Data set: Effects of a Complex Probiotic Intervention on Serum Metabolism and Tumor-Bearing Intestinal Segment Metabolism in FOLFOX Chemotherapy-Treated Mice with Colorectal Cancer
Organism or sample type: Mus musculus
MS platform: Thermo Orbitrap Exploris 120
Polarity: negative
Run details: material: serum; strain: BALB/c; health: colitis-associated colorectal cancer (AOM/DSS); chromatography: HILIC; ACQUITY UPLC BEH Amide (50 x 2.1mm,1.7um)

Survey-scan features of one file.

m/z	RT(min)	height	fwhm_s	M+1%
946.673	1.27	1.5e5	29	-
409.985	1.27	1.5e5	29	-
301.981	1.27	1.5e5	18	-
587.993	1.27	1.5e5	17	-
642.993	1.27	1.5e5	18	-
606.992	1.27	1.5e5	16	-
588.659	1.27	1.4e5	15	-
660.661	1.27	1.4e5	29	-
764.669	1.27	1.4e5	13	-
622.663	1.27	1.4e5	19	-
678.328	1.27	1.3e5	27	-
586.661	1.27	1.3e5	6	-
804.664	1.27	1.2e5	12	-
136.862	1.27	1.2e5	24	-
698.659	1.27	1.1e5	9	-
407.987	1.27	1.0e5	8	-
461.989	1.27	1.0e5	5	-
1024.021	1.27	9.9e4	5	-
729.333	1.27	9.9e4	9	-
1117.764	1.27	9.3e4	9	-
444.654	1.27	8.2e4	7	-
132.867	1.28	3.9e5	33	-
1053.010	1.28	3.4e5	29	-
696.661	1.28	3.4e5	29	-
945.256	1.28	3.3e5	29	-
1077.515	1.28	2.7e5	28	-
840.664	1.28	2.3e5	29	-
1076.516	1.28	1.9e5	29	-
640.330	1.28	1.8e5	30	-
838.334	1.28	1.7e5	29	-
820.336	1.28	1.7e5	27	-
1170.270	1.28	1.6e5	25	-
157.027	1.28	1.6e5	5	-
819.669	1.28	1.5e5	23	-
732.995	1.28	1.4e5	21	-
692.002	1.28	1.3e5	23	-
821.001	1.28	1.2e5	19	-
604.329	1.28	1.1e5	9	-
1107.513	1.28	9.7e4	5	-
1036.007	1.28	9.4e4	6	-
873.338	1.29	3.5e5	30	-
293.054	1.29	2.1e5	5	-
942.760	1.29	1.9e5	28	-
1034.011	1.29	1.5e5	12	-
1053.509	1.29	1.2e5	5	-
1090.764	1.29	1.1e5	9	-
1034.674	1.29	9.5e4	7	-
984.668	1.29	8.5e4	5	-
872.675	1.30	3.3e5	25	-
984.005	1.30	1.6e5	29	-
661.327	1.30	1.5e5	10	-
500.986	1.30	1.3e5	13	-
248.979	1.30	1.2e5	18	-
589.324	1.30	9.8e4	5	-
942.261	1.30	9.0e4	7	-
803.333	1.31	2.6e5	23	-
125.946	1.31	2.5e5	29	-
497.658	1.31	2.4e5	11	-
1079.512	1.31	2.3e5	29	-
941.013	1.31	1.6e5	22	128
292.069	1.31	1.4e5	5	-
1025.016	1.31	1.3e5	17	-
932.006	1.31	1.2e5	17	-
550.661	1.31	1.1e5	9	-
1063.266	1.31	1.0e5	9	-
783.003	1.33	4.0e5	30	-
800.005	1.33	1.8e5	28	-
1056.006	1.33	1.7e5	29	-
89.969	1.34	3.1e5	30	-
943.344	1.34	2.1e5	29	-
189.066	1.34	1.9e5	3	-
729.500	1.34	1.8e5	27	-
1157.019	1.34	1.5e5	25	-
850.655	1.34	1.5e5	14	-
261.087	1.34	1.3e5	3	-
121.944	1.34	8.3e4	11	-
126.987	1.35	3.0e5	20	-
1013.348	1.35	2.6e5	29	-
890.507	1.35	1.8e5	26	-
125.994	1.35	1.4e5	17	-
1066.761	1.35	1.3e5	7	-
929.670	1.35	1.1e5	3	-
906.005	1.35	1.1e5	8	-
1052.678	1.36	5.3e5	29	-
1104.016	1.36	2.1e5	28	-
1020.005	1.36	1.5e5	29	-
782.005	1.36	1.2e5	27	-
514.283	1.36	8.9e4	7	-
1018.008	1.37	3.8e5	29	-
918.007	1.38	2.7e5	29	-
919.006	1.38	2.6e5	25	-
731.498	1.38	2.1e5	29	-
837.258	1.38	1.7e5	26	93
1078.263	1.38	1.4e5	13	88
1018.337	1.38	1.2e5	17	223
1047.352	1.38	1.0e5	13	-
1023.513	1.38	1.0e5	3	-
962.341	1.38	9.8e4	5	-
971.508	1.38	8.8e4	7	-
838.502	1.39	4.1e5	28	-
944.756	1.39	3.0e5	28	-
1009.761	1.39	1.5e5	29	-
1187.015	1.39	1.2e5	7	-
1089.769	1.39	9.5e4	3	-
930.509	1.39	8.9e4	3	-
123.949	1.40	2.2e5	30	-
1145.765	1.40	2.0e5	21	-
1172.517	1.40	1.4e5	9	-
799.339	1.40	1.1e5	8	-
837.504	1.43	4.0e5	29	-
944.258	1.43	3.0e5	28	-
1147.264	1.43	1.0e5	17	-
1080.259	1.43	9.9e4	8	-
1065.012	1.43	8.6e4	5	-
208.934	1.43	7.3e4	5	-
942.511	1.44	4.2e5	29	-
945.755	1.44	3.2e5	27	89
163.039	1.44	2.1e5	15	-
925.011	1.44	1.9e5	29	-
1173.265	1.44	1.5e5	28	93
948.250	1.44	1.3e5	11	-
1160.514	1.44	1.3e5	11	-
809.535	1.44	1.2e5	9	-
942.262	1.44	9.2e4	5	-
1102.516	1.44	8.2e4	4	-
1187.515	1.44	7.8e4	5	-
1079.013	1.45	2.8e5	20	-
1036.341	1.45	2.1e5	29	-
1076.016	1.45	1.8e5	24	-
920.004	1.45	1.6e5	15	71
1132.016	1.45	1.4e5	11	-
838.745	1.45	1.3e5	16	-
1169.770	1.45	1.2e5	14	-
1093.271	1.45	9.4e4	6	-
229.047	1.46	1.3e6	10	-
930.260	1.46	2.8e5	27	-
730.499	1.46	2.5e5	29	-
1106.013	1.46	2.4e5	29	-
1050.515	1.46	2.1e5	27	-
903.758	1.46	1.9e5	28	-
786.499	1.46	1.2e5	11	-
1014.347	1.46	1.1e5	9	-
1025.511	1.46	9.5e4	9	-
945.507	1.47	7.6e5	29	120
231.045	1.47	4.2e5	10	-
1035.010	1.47	2.9e5	29	-
917.507	1.47	2.9e5	19	-
731.997	1.47	2.5e5	29	-
1171.768	1.47	2.1e5	25	-
838.567	1.47	2.1e5	13	-
1185.019	1.47	1.6e5	23	133
1186.516	1.47	1.4e5	19	-
1077.763	1.47	1.0e5	10	-
1067.759	1.47	1.0e5	6	-
1053.343	1.48	4.6e5	29	-
1049.349	1.48	3.6e5	29	43
982.673	1.48	3.4e5	29	-
1033.013	1.48	3.0e5	30	-
931.757	1.48	2.8e5	28	-
1017.008	1.48	2.2e5	29	-
933.255	1.48	2.0e5	27	-
929.005	1.48	1.9e5	30	-
1015.677	1.48	1.7e5	30	-
1144.268	1.48	1.5e5	27	117
287.089	1.48	1.3e5	5	-
781.006	1.48	1.2e5	17	-
1118.268	1.48	1.1e5	11	-
1079.760	1.48	1.0e5	8	-
889.007	1.48	9.3e4	6	-
1050.015	1.49	6.6e5	30	62
943.011	1.49	6.2e5	29	-
1032.347	1.49	3.0e5	28	-
948.003	1.49	2.7e5	30	-
692.667	1.49	2.5e5	29	-
1051.512	1.49	2.5e5	10	-
1010.761	1.49	2.4e5	27	137
1146.264	1.49	2.2e5	19	77
1055.340	1.49	2.0e5	29	-
766.001	1.49	2.0e5	29	-
916.010	1.49	1.8e5	15	-
1013.758	1.49	1.8e5	27	-
928.761	1.49	1.7e5	23	-
1063.763	1.49	1.5e5	27	136
1159.515	1.49	1.4e5	26	-
1094.015	1.49	1.3e5	7	-
1075.517	1.49	1.2e5	9	-
839.581	1.50	1.2e6	13	53
944.009	1.50	9.4e5	29	-
1052.012	1.50	7.8e5	30	-
1051.346	1.50	6.4e5	30	-
837.564	1.50	4.2e5	11	-
72.943	1.50	3.9e5	30	-
783.669	1.50	3.1e5	30	-
918.506	1.50	2.7e5	28	-
1048.684	1.50	2.7e5	29	-
926.342	1.50	2.4e5	23	-
1065.761	1.50	2.2e5	26	-
553.323	1.50	1.8e5	20	-
1037.008	1.50	1.8e5	29	-
867.609	1.50	1.8e5	11	65
